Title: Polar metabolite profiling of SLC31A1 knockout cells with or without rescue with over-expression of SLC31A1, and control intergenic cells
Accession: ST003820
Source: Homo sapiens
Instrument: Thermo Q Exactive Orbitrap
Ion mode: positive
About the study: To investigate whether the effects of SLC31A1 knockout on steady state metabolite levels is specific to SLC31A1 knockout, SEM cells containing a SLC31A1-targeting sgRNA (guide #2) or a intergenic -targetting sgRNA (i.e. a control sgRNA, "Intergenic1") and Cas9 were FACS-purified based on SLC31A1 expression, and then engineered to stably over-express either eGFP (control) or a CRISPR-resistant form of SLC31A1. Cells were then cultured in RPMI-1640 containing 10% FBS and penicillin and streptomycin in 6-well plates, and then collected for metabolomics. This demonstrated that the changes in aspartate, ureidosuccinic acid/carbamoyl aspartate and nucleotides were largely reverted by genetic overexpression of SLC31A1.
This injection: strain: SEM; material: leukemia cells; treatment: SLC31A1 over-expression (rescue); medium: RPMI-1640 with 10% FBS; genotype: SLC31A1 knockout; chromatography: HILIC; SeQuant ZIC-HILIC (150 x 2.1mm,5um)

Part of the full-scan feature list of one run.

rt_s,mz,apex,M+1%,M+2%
70,199.098,2.0e5,-,-
70,284.125,2.0e5,-,-
70,157.108,2.0e5,-,-
70,233.151,2.0e5,-,-
70,242.115,1.9e5,-,-
70,233.140,1.8e5,-,-
70,162.077,1.8e5,-,-
70,236.151,1.8e5,-,-
70,215.093,1.7e5,-,-
70,267.135,1.7e5,-,-
70,174.103,1.6e5,-,-
70,198.087,1.6e5,-,-
70,129.077,1.6e5,-,-
70,96.056,1.6e5,-,-
72,88.076,1.3e6,-,-
72,269.151,2.0e5,-,-
74,119.082,2.4e6,-,-
74,87.092,1.9e6,-,-
74,86.079,8.4e5,-,-
74,86.084,5.4e5,-,-
74,99.092,5.3e5,-,-
74,100.087,2.2e5,-,-
75,141.077,1.1e6,-,-
75,117.066,1.0e6,-,-
82,194.118,4.2e5,-,-
88,136.062,2.0e6,-,-
90,113.107,6.1e5,-,-
93,385.273,1.9e6,27,-
93,577.519,1.7e6,50,-
93,884.543,1.5e6,-,-
95,788.542,2.4e6,44,-
95,880.587,2.4e6,-,-
95,887.564,1.8e6,76,-
95,902.575,1.7e6,54,-
95,762.529,1.7e6,-,-
95,625.519,1.6e6,45,-
95,812.542,1.4e6,57,-
95,918.371,8.2e5,-,-
95,339.289,8.0e5,-,-
95,653.550,7.3e5,-,-
